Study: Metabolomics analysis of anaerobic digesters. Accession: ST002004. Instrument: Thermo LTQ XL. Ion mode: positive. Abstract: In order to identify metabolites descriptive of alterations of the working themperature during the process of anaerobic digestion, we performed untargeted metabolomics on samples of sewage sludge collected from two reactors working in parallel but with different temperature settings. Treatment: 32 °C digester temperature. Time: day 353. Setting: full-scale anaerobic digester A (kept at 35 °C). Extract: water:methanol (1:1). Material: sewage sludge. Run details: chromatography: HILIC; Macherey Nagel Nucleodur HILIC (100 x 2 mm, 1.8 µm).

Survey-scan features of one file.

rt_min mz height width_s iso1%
13.66 61.047 1.1e4 21 -
13.66 346.052 8.5e3 5 -
13.68 158.984 1.7e4 14 -
13.68 260.196 1.6e4 20 -
13.68 146.095 1.4e4 12 -
13.68 80.993 1.2e4 9 -
13.68 201.020 1.0e4 10 -
13.68 259.060 9.6e3 7 -
13.68 260.957 7.5e3 8 -
13.69 572.941 1.1e4 5 -
13.69 124.086 8.5e3 42 -
13.71 200.026 4.7e4 56 -
13.71 118.086 2.1e4 8 -
13.71 200.042 1.8e4 17 -
13.71 256.947 1.6e4 13 -
13.71 398.988 1.0e4 10 -
13.71 83.060 8.6e3 10 -
13.72 98.975 3.2e4 7 -
13.74 164.106 4.4e4 14 -
13.74 242.003 1.4e4 11 -
13.74 193.144 8.9e3 5 -
13.74 391.284 8.0e3 17 -
13.75 101.071 2.7e4 5 -
13.75 377.007 2.0e4 20 -
13.75 166.114 1.4e4 28 -
13.75 181.031 1.1e4 11 -
13.75 376.932 1.0e4 16 -
13.75 185.021 9.9e3 14 -
13.76 104.992 2.8e5 26 -
13.76 287.116 9.7e4 5 16
13.76 143.994 1.1e4 24 -
13.78 104.107 2.3e4 6 -
13.78 325.072 2.0e4 5 -
13.78 261.131 9.1e3 11 -
13.79 164.097 1.1e4 8 -
13.79 167.110 1.1e4 9 -
13.81 218.996 2.0e4 18 -
13.81 339.971 1.3e4 20 -
13.81 277.478 8.4e3 8 -
13.82 81.520 1.6e4 20 -
13.84 123.091 2.9e5 6 -
13.84 287.116 9.5e4 21 -
13.84 164.107 7.6e4 12 -
13.84 325.072 2.7e4 8 -
13.84 286.107 1.9e4 14 -
13.84 455.348 9.7e3 8 -
13.84 98.965 9.2e3 17 -
13.85 98.975 2.9e4 8 -
13.85 177.007 1.4e4 9 -
13.87 207.159 1.1e4 8 -
13.87 261.047 9.9e3 33 -
13.87 193.141 8.0e3 9 -
13.88 496.955 1.7e4 30 -
13.88 243.287 1.1e4 18 -
13.88 184.971 7.9e3 12 -
13.88 398.989 7.8e3 7 -
13.90 268.096 2.8e4 8 -
13.90 150.094 1.8e4 33 -
13.90 124.087 8.5e3 14 -
13.91 81.987 5.6e4 34 -
13.91 375.251 8.6e3 18 -
13.93 158.996 3.8e5 13 -
13.93 200.018 3.8e4 15 -
13.93 200.028 2.6e4 4 -
13.93 139.990 1.3e4 20 -
13.93 256.951 1.2e4 12 -
13.94 151.096 1.3e4 18 -
13.97 268.098 2.6e4 12 -
13.97 98.975 2.4e4 5 -
13.97 325.072 2.3e4 5 -
13.97 546.399 8.9e3 12 -
13.99 77.071 2.0e4 20 -
13.99 124.095 1.8e4 14 -
13.99 508.331 7.6e3 6 -
13.99 242.002 7.5e3 14 -
14.00 286.120 2.3e4 11 -
14.02 185.021 1.0e4 8 -
14.02 177.006 9.5e3 5 -
14.03 305.156 1.2e4 6 -
14.05 60.044 2.3e4 4 -
14.05 96.921 1.9e4 23 -
14.08 146.093 3.2e4 4 -
14.09 197.960 1.3e4 36 -
14.09 168.122 1.1e4 7 -
14.11 139.990 1.5e4 12 -
14.11 164.119 1.3e4 16 -
14.11 212.086 1.1e4 20 -
14.11 143.994 1.0e4 21 -
14.12 213.934 1.5e4 38 -
14.12 164.099 1.5e4 16 -
14.12 90.526 1.3e4 7 -
14.12 305.087 1.0e4 6 -
14.12 344.984 8.2e3 18 -
14.12 200.031 8.1e3 8 -
14.12 232.928 8.1e3 10 -
14.12 82.970 8.0e3 6 -
14.13 344.167 2.5e4 13 -
14.13 80.947 8.5e3 7 -
14.15 326.068 1.9e4 9 -
14.15 309.098 1.8e4 17 -
